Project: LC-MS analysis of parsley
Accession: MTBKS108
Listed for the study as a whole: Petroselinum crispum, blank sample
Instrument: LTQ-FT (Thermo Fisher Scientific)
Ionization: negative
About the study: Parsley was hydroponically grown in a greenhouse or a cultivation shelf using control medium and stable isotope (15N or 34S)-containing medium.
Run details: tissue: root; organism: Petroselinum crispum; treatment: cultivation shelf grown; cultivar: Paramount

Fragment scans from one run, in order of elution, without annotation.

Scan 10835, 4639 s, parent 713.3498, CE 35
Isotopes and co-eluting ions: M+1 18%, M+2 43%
278.8247:9 369.3678:8 397.1802:100 415.4008:30 505.4401:65 518.0539:9 519.4335:9 523.4619:13 537.3509:80 538.3701:11 575.4573:11 577.7075:9 583.8085:9 626.7552:12 629.1630:10 677.3738:51 695.4229:14 698.4330:13

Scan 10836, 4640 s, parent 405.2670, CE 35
312.2641:10 328.2297:5 329.3254:3 341.4189:9 345.4086:4 355.3386:32 359.2336:42 360.2877:5 373.2991:10 387.2962:100

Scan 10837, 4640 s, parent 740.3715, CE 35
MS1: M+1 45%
240.1776:17 328.1945:77 472.0142:10 539.5394:26 566.0660:5 648.5067:20 651.9059:25 679.0827:45 680.7159:54 694.1827:52 696.4810:10 704.8044:13 712.7111:9 720.9238:8 722.6977:100 728.1335:28 738.8328:13

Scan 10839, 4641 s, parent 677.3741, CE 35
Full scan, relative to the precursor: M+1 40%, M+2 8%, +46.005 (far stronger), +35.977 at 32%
235.1960:15 236.1811:7 287.9478:3 306.3002:9 356.0646:3 380.1104:3 388.3480:3 397.2376:100 398.2753:85 415.2175:31 416.3408:44 418.4489:3 499.3077:4 600.0488:2 608.8843:2 615.5961:5 632.5193:16 634.5007:3

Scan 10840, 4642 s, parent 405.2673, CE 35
312.3221:9 328.2154:6 330.3184:3 341.3564:11 345.3321:5 355.3309:28 359.3118:34 360.2740:6 361.2695:3 373.3518:10 387.2654:100

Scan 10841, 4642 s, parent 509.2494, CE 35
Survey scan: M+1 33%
207.1375:22 251.2022:32 308.1992:19 327.3550:29 329.3122:50 386.1627:34 417.4263:25 431.0341:72 435.3832:30 447.5060:19 463.0963:64 465.3088:83 465.9091:100 471.5115:51 473.4398:61 479.4882:20 490.7103:68 495.2614:31

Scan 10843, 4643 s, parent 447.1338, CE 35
148.9942:61 152.9979:12 158.9063:38 241.0293:11 244.9390:48 279.3501:100 299.2659:10 347.2540:69 388.2897:11 401.2723:13 403.3459:20 411.3966:13 417.2475:96 418.2415:15 428.8418:25 431.2991:24 432.1349:36 433.3935:18

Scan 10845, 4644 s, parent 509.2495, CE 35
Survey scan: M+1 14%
232.9884:25 328.2800:20 366.1502:17 377.3323:31 380.3522:19 409.0355:26 425.3691:55 430.8924:31 441.0334:32 442.8271:65 447.7943:37 462.7921:67 463.4954:100 464.2247:19 465.3674:44 471.3685:29 473.4492:29 487.3928:16

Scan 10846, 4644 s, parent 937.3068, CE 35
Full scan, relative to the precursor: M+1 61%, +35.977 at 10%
461.0823:12 609.3712:9 623.3311:12 624.6746:12 625.3528:59 626.3619:47 653.0679:18 654.1158:15 679.3500:59 680.3239:42 745.1320:10 746.3643:17 773.1630:48 774.3017:59 800.3353:12 817.2256:100 818.1759:93 920.5084:7

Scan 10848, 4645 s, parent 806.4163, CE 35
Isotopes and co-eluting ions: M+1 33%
397.0739:30 398.2639:45 416.2359:15 445.1966:58 446.2562:22 476.3331:19 591.5255:16 613.5421:42 678.2293:100 722.8679:21 723.6278:16 743.5943:29 760.6891:32 761.2975:23 763.7272:25 775.7571:63 788.3122:20 789.7910:33

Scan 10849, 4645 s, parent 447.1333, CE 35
149.0290:30 158.8990:10 241.0344:6 279.3503:100 319.1808:6 347.1441:30 367.3269:12 371.1212:7 372.2732:8 392.3336:6 401.0342:6 403.3836:19 410.7530:7 417.2078:96 418.1651:27 429.0655:24 431.2427:13 432.2595:32

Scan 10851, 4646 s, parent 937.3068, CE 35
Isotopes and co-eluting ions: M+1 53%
366.0967:4 443.3926:2 461.3414:15 517.3835:2 609.1957:5 623.4473:8 625.2402:83 635.3777:3 639.2954:4 653.2658:13 679.3662:68 697.1751:5 745.2765:11 773.2842:60 798.4797:5 799.3131:9 817.2112:100 893.3866:4
